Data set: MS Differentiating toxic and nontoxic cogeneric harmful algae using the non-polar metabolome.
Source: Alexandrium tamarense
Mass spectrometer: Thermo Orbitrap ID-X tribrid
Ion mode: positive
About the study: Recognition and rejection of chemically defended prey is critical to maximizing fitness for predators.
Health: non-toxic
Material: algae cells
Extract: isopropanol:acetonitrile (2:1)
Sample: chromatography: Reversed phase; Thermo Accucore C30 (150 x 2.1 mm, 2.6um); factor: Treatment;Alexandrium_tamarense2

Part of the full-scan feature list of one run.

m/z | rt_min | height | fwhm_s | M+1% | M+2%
1054.844 | 7.08 | 6.9e5 | 8 | - | -
944.734 | 7.08 | 6.6e5 | 4 | - | -
980.828 | 7.08 | 6.3e5 | 7 | - | -
1050.785 | 7.09 | 3.6e6 | 3 | 63 | 20
862.713 | 7.09 | 1.7e6 | 4 | 56 | -
932.792 | 7.09 | 1.2e6 | 5 | 70 | -
960.765 | 7.09 | 1.2e6 | 8 | 65 | -
946.807 | 7.09 | 8.2e5 | 4 | 41 | -
958.808 | 7.09 | 7.3e5 | 3 | 69 | -
1155.327 | 7.10 | 1.1e6 | 2 | 111 | 76
990.797 | 7.10 | 8.6e5 | 8 | - | -
1507.126 | 7.10 | 6.8e5 | 3 | - | -
965.800 | 7.10 | 6.7e5 | 4 | - | -
893.663 | 7.11 | 2.7e6 | 3 | 47 | -
917.743 | 7.11 | 1.5e6 | 5 | - | -
1809.393 | 7.11 | 1.0e6 | 5 | 64 | -
943.678 | 7.12 | 5.0e6 | 3 | 63 | 22
696.614 | 7.12 | 4.0e6 | 3 | 43 | -
760.645 | 7.12 | 3.4e6 | 3 | 58 | 16
863.674 | 7.12 | 1.9e6 | 9 | 60 | -
766.692 | 7.12 | 9.7e5 | 3 | 61 | -
966.755 | 7.13 | 3.8e6 | 3 | 68 | -
642.603 | 7.13 | 3.1e6 | 3 | 43 | -
950.723 | 7.13 | 2.1e6 | 4 | 76 | -
994.786 | 7.13 | 1.2e6 | 3 | 79 | -
794.666 | 7.13 | 1.1e6 | 3 | 55 | -
1859.410 | 7.13 | 1.1e6 | 4 | 111 | -
948.823 | 7.13 | 1.1e6 | 3 | 55 | -
647.559 | 7.13 | 7.8e5 | 3 | - | -
810.638 | 7.13 | 6.8e5 | 4 | - | -
854.745 | 7.13 | 5.1e6 | 3 | 47 | 13
993.694 | 7.13 | 3.1e6 | 3 | 74 | 26
1016.770 | 7.13 | 2.3e6 | 4 | - | -
900.708 | 7.13 | 2.0e6 | 8 | - | -
929.616 | 7.13 | 1.3e6 | 4 | 79 | -
909.716 | 7.13 | 1.1e6 | 3 | 43 | -
1000.739 | 7.13 | 9.0e5 | 4 | 81 | -
840.687 | 7.13 | 8.9e5 | 9 | - | -
1341.079 | 7.13 | 8.5e5 | 4 | 124 | 56
1909.428 | 7.13 | 8.5e5 | 3 | - | -
